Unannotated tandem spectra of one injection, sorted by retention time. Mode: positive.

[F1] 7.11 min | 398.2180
peaks <- data.frame(MZ = c(149.0226, 150.0261, 167.0351, 189.0551, 240.0984, 267.0860, 296.1322, 347.1702, 354.1667, 386.0573),
  ab = c(97, 63, 32, 27, 100, 41, 38, 22, 32, 23))

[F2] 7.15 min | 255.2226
peaks <- data.frame(MZ = c(97.0646, 115.0742, 135.1148, 136.1233, 139.1447, 149.1291, 196.1174, 199.1695, 219.2079, 237.2181),
  ab = c(24, 20, 16, 16, 26, 35, 15, 15, 70, 100))

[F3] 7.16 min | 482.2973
peaks <- data.frame(MZ = c(89.0594, 103.0737, 228.1388, 444.2458, 445.2694, 462.2553, 463.2578, 464.2549, 479.8124, 480.2609),
  ab = c(9, 6, 9, 26, 7, 100, 15, 6, 10, 13))

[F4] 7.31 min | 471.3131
peaks <- data.frame(MZ = c(87.0405, 175.9096, 184.0709, 215.1021, 294.0952, 362.1938, 405.2516, 419.2438, 469.3149, 469.3655),
  ab = c(9, 9, 11, 10, 11, 11, 9, 10, 100, 23))

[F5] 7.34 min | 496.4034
peaks <- data.frame(MZ = c(89.0587, 133.0854, 177.1118, 283.1747, 285.2787, 479.3936, 480.3946),
  ab = c(5, 15, 13, 9, 8, 100, 31))

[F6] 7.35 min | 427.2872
peaks <- data.frame(MZ = c(93.0893, 111.0145, 162.0176, 163.0216, 249.1463, 293.8230, 401.0675, 405.2070, 425.2850, 425.3151),
  ab = c(10, 8, 100, 15, 14, 8, 9, 8, 21, 12))

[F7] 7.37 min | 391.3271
peaks <- data.frame(MZ = c(89.0595, 107.0679, 113.1303, 133.0854, 134.0897, 177.1131, 195.1221, 285.2790, 329.2995, 347.3252),
  ab = c(34, 12, 5, 55, 7, 26, 100, 9, 4, 5))

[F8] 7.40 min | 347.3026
peaks <- data.frame(MZ = c(89.0575, 97.0994, 117.0946, 127.1426, 151.0956, 227.2146, 245.2161, 285.2785, 328.2828, 331.2972),
  ab = c(78, 17, 19, 18, 100, 12, 16, 11, 12, 25))

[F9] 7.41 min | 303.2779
peaks <- data.frame(MZ = c(89.0566, 95.0813, 100.1182, 107.0683, 108.0758, 198.2262, 285.9608),
  ab = c(22, 15, 17, 100, 14, 15, 8))

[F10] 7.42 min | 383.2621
peaks <- data.frame(MZ = c(85.0985, 97.0990, 173.1329, 233.1185, 241.1105, 312.1834, 315.1550, 335.1563, 367.3374, 368.3867),
  ab = c(31, 37, 39, 29, 34, 32, 34, 34, 100, 45))

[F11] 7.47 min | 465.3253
peaks <- data.frame(MZ = c(99.0793, 115.0709, 117.0897, 157.1202, 175.1317, 176.1359, 233.1743, 291.2137, 311.2982, 349.2517),
  ab = c(36, 30, 100, 63, 89, 13, 26, 15, 11, 12))

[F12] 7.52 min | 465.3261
peaks <- data.frame(MZ = c(99.0755, 115.0748, 117.0884, 157.1227, 175.1310, 233.1767, 311.2917, 345.1426, 449.3841, 463.2961),
  ab = c(33, 71, 63, 75, 71, 54, 35, 34, 100, 38))

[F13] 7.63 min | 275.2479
peaks <- data.frame(MZ = c(89.0569, 99.1169, 170.1192, 191.1731, 221.1198, 232.8864, 257.1830, 257.2457, 258.2507, 265.7798),
  ab = c(12, 4, 10, 12, 10, 10, 8, 100, 21, 7))

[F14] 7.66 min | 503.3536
peaks <- data.frame(MZ = c(81.0307, 99.0795, 117.0900, 157.1216, 175.1323, 215.1643, 233.1735, 273.2027, 291.2161, 371.2389),
  ab = c(12, 32, 76, 100, 60, 39, 50, 11, 17, 12))

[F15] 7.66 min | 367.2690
peaks <- data.frame(MZ = c(111.1148, 115.0786, 198.0960, 207.0124, 226.2220, 265.2531, 294.1963, 324.3220, 364.8939, 365.2617),
  ab = c(34, 44, 36, 30, 27, 20, 27, 29, 28, 100))

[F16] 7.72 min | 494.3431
peaks <- data.frame(MZ = c(89.0555, 99.1146, 117.0905, 133.0842, 166.0972, 177.1112, 217.1978, 322.2327, 485.3639, 491.3393),
  ab = c(74, 42, 100, 49, 43, 73, 37, 44, 40, 59))

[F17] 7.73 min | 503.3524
peaks <- data.frame(MZ = c(81.0290, 99.0787, 115.0731, 117.0908, 157.1228, 177.1161, 233.1733, 291.2189, 295.1824, 371.2339),
  ab = c(37, 58, 14, 44, 100, 33, 51, 14, 21, 23))

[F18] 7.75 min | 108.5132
peaks <- data.frame(MZ = c(108.5180),
  ab = c(100))

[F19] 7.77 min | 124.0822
peaks <- data.frame(MZ = c(84.0578, 124.0861),
  ab = c(5, 100))

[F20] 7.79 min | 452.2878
peaks <- data.frame(MZ = c(90.9736, 175.0822, 206.0881, 269.2850, 287.8030, 337.2729, 353.2986, 403.2796, 438.2476, 450.2561),
  ab = c(45, 50, 45, 44, 65, 49, 39, 37, 49, 100))

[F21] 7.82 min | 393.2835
peaks <- data.frame(MZ = c(89.0558, 90.9750, 99.1224, 158.9693, 199.8564, 203.1777, 255.2108, 332.0068, 369.8421, 391.3218),
  ab = c(61, 43, 67, 51, 100, 48, 60, 44, 40, 89))

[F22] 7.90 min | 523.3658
peaks <- data.frame(MZ = c(99.0786, 115.0733, 117.0898, 157.1228, 175.1317, 215.1736, 233.1713, 283.1722, 507.4314, 508.4332),
  ab = c(100, 18, 55, 16, 43, 18, 48, 45, 26, 22))

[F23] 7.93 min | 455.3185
peaks <- data.frame(MZ = c(123.1186, 199.1090, 202.0224, 311.1857, 396.1495, 409.3395, 420.8144, 436.0995, 452.9591, 453.3066),
  ab = c(67, 66, 71, 100, 80, 93, 71, 74, 93, 68))

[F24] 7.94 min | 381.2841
peaks <- data.frame(MZ = c(168.8558, 195.0653, 259.1252, 268.0955, 279.2052, 281.1026, 323.3122, 365.1982, 365.3300, 379.3209),
  ab = c(49, 71, 67, 84, 50, 100, 65, 50, 91, 64))

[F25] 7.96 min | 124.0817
peaks <- data.frame(MZ = c(83.0586, 107.0646),
  ab = c(88, 100))

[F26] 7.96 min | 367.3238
peaks <- data.frame(MZ = c(96.0910, 97.0989, 109.1046, 111.0727, 133.1095, 137.1292, 159.1138, 187.1535, 252.1238, 365.2566),
  ab = c(74, 52, 53, 47, 42, 55, 100, 43, 52, 67))

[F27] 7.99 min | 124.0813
peaks <- data.frame(MZ = c(96.5941),
  ab = c(100))

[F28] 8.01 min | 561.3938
peaks <- data.frame(MZ = c(81.0299, 99.0795, 115.0748, 117.0905, 157.1219, 175.1316, 206.1368, 215.1623, 233.1733, 291.2142),
  ab = c(22, 40, 16, 52, 100, 34, 12, 28, 39, 13))

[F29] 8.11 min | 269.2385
peaks <- data.frame(MZ = c(95.0847, 97.0674, 111.1147, 123.1298, 149.1322, 163.1465, 172.0956, 219.2073, 227.2388, 237.2227),
  ab = c(19, 23, 17, 13, 14, 15, 13, 100, 15, 51))

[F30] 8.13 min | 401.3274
peaks <- data.frame(MZ = c(93.0673, 123.1173, 159.1110, 163.1489, 325.2893, 382.4028, 383.3331, 384.3329, 399.2512, 399.3567),
  ab = c(29, 38, 54, 48, 30, 33, 100, 67, 53, 34))

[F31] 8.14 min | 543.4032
peaks <- data.frame(MZ = c(99.0753, 115.0759, 131.0571, 322.8274, 387.2365, 389.2919, 398.3112, 516.3490, 524.3927, 541.4041),
  ab = c(43, 43, 55, 57, 49, 49, 42, 52, 51, 100))

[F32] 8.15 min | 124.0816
peaks <- data.frame(MZ = c(109.9881),
  ab = c(100))

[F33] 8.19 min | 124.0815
peaks <- data.frame(MZ = c(123.0884, 124.0392, 124.0866, 124.2012, 124.4324),
  ab = c(19, 4, 100, 2, 3))

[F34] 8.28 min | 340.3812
peaks <- data.frame(MZ = c(101.0568, 132.9850, 178.9309, 203.1742, 240.2350, 263.7317, 296.2931, 301.1843, 315.8695, 338.2716),
  ab = c(100, 70, 53, 65, 35, 16, 54, 73, 45, 45))

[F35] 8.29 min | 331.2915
peaks <- data.frame(MZ = c(99.0619, 117.0730, 147.0786, 149.0754, 258.8627, 265.8828, 313.2956, 314.3008),
  ab = c(41, 49, 49, 78, 39, 39, 100, 65))

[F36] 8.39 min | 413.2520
peaks <- data.frame(MZ = c(159.1167, 175.1362, 189.0237, 247.2422, 352.1475, 354.3467, 366.2844, 366.4106, 378.4069, 396.4187),
  ab = c(57, 47, 27, 26, 47, 30, 28, 25, 69, 100))

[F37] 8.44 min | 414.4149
peaks <- data.frame(MZ = c(117.0882, 205.1592, 219.1719, 227.1779, 259.0829, 352.3924, 354.3236, 366.4026, 395.3670, 396.4182),
  ab = c(40, 37, 31, 33, 40, 31, 36, 46, 41, 100))

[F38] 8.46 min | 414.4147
peaks <- data.frame(MZ = c(184.8929, 186.0660, 244.0746, 299.2539, 338.8623, 352.3945, 379.4259, 396.4199, 397.4380, 412.2632),
  ab = c(19, 23, 13, 14, 14, 16, 18, 100, 17, 12))

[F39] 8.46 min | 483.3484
peaks <- data.frame(MZ = c(163.1084, 199.1038, 223.0629, 240.9288, 242.8423, 264.0087, 313.2050, 435.3152, 481.2746, 481.3523),
  ab = c(38, 42, 58, 60, 39, 44, 39, 53, 100, 83))

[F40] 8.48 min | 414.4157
peaks <- data.frame(MZ = c(107.9680, 190.8983, 261.8892, 302.8274, 324.8155, 366.4031, 372.0525, 394.3965, 396.4186, 398.4240),
  ab = c(15, 11, 11, 9, 10, 15, 10, 11, 100, 13))

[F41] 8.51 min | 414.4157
peaks <- data.frame(MZ = c(125.1276, 188.1003, 285.8121, 301.1367, 339.4209, 374.7356, 378.4268, 396.4219, 397.4232, 410.7801),
  ab = c(14, 16, 18, 12, 5, 11, 11, 100, 39, 9))

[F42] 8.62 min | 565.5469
peaks <- data.frame(MZ = c(117.0935, 281.2935, 282.2793, 283.2837, 299.3051, 309.3300, 310.3106, 311.3169, 327.3333, 328.3351),
  ab = c(7, 19, 76, 7, 53, 28, 100, 13, 25, 12))

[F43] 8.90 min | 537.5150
peaks <- data.frame(MZ = c(281.2949, 282.2777, 283.2805, 299.3041),
  ab = c(18, 100, 19, 13))

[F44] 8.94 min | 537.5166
peaks <- data.frame(MZ = c(281.2925, 282.2777, 283.2809, 299.3066),
  ab = c(15, 100, 14, 25))

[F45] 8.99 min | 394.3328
peaks <- data.frame(MZ = c(289.2791, 295.2216, 313.2018, 321.1045, 322.2575, 372.2015, 375.2467),
  ab = c(40, 63, 42, 23, 100, 38, 30))

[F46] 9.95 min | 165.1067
peaks <- data.frame(MZ = c(123.0884, 124.0856, 125.0797, 148.0828, 151.1214),
  ab = c(51, 100, 69, 89, 64))

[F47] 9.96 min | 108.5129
peaks <- data.frame(MZ = c(79.0193, 87.0010, 88.0017, 89.0061, 97.0052, 97.0284, 98.0124, 99.0121, 101.0080, 106.0111),
  ab = c(19, 25, 63, 21, 21, 79, 100, 24, 21, 31))

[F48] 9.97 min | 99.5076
peaks <- data.frame(MZ = c(79.0157, 88.0214, 89.9396, 89.9977, 91.0227, 96.0092, 97.0074, 97.0276, 98.0061),
  ab = c(44, 82, 14, 12, 15, 38, 87, 100, 15))

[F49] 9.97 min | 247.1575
peaks <- data.frame(MZ = c(124.0844, 158.9280, 174.8995, 189.1149, 193.9688, 207.8843, 212.9422, 219.9081, 230.0094, 232.8776),
  ab = c(100, 26, 30, 19, 25, 26, 31, 23, 37, 22))

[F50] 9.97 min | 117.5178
peaks <- data.frame(MZ = c(82.0124, 98.9570, 99.9685, 100.0220),
  ab = c(100, 50, 69, 72))

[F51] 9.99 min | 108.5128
peaks <- data.frame(MZ = c(86.0067, 87.0015, 90.0397, 90.9535, 90.9612, 95.0106, 96.0115, 97.9685, 98.0138, 99.9617),
  ab = c(100, 66, 29, 43, 62, 71, 96, 27, 79, 79))

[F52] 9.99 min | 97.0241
peaks <- data.frame(MZ = c(74.9364, 78.9971, 87.0034),
  ab = c(35, 25, 100))

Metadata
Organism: Homo sapiens
Instrument: maXis
Run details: clinical group: healthy; method: C18 reverse phase, ESI positive, maXis; material: facial skin swab; extract: ethanol-water 1:1
Data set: Shiseido skin samples
Accession: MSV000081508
